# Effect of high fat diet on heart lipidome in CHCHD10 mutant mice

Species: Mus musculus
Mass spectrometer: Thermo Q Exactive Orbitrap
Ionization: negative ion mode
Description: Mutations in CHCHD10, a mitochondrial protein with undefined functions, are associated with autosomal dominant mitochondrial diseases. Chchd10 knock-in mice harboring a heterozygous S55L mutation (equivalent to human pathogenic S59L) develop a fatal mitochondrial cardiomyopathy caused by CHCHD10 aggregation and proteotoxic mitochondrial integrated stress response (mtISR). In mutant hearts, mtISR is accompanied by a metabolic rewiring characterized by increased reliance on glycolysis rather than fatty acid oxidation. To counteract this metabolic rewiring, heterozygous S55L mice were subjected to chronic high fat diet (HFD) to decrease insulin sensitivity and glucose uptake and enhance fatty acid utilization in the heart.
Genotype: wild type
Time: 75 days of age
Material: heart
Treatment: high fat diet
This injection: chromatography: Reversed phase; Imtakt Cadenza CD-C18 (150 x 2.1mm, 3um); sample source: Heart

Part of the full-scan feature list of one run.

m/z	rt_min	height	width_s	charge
369.0015	22.88	6.0e4	12	-
1451.4410	22.88	5.4e4	12	-
821.5647	22.88	5.2e4	13	-
749.4948	22.90	1.2e5	7	2
901.8958	22.90	4.7e4	11	-
293.1762	22.92	4.7e5	215	-
1437.9802	22.92	4.3e5	11	1
1476.1484	22.92	1.1e5	12	-
740.6778	22.92	1.0e5	11	-
698.6569	22.92	9.0e4	7	-
1411.9629	22.92	8.5e4	11	1
1534.9514	22.92	7.8e4	6	-
725.6421	22.92	6.8e4	11	-
706.9396	22.92	5.0e4	14	-
1065.9936	22.92	4.9e4	33	-
1431.9722	22.94	8.8e4	9	1
1552.0178	22.96	3.7e5	21	1
666.6397	22.96	5.0e4	6	-
1407.9700	22.98	1.6e5	9	-
1490.0165	22.98	1.0e5	14	1
1373.9495	22.98	8.7e4	8	1
1514.0120	23.00	9.4e4	11	1
873.8638	23.00	5.1e4	15	-
1457.9862	23.04	3.5e5	11	1
833.4739	23.04	1.6e5	23	1
1408.9735	23.04	1.4e5	9	-
1198.8768	23.04	1.3e5	9	1
453.2873	23.04	1.3e5	60	-
689.0056	23.04	1.0e5	157	-
363.0025	23.04	7.7e4	12	-
1489.0058	23.04	5.9e4	18	-
725.9964	23.06	2.0e5	8	2
1452.8477	23.06	1.2e5	9	3
1478.8182	23.06	1.1e5	9	-
1434.9918	23.06	1.1e5	22	-
363.2535	23.06	7.9e4	12	-
380.2720	23.06	7.7e4	89	-
1452.2347	23.06	7.5e4	22	1
1478.8573	23.06	6.3e4	9	3
1224.8921	23.06	6.1e4	9	1
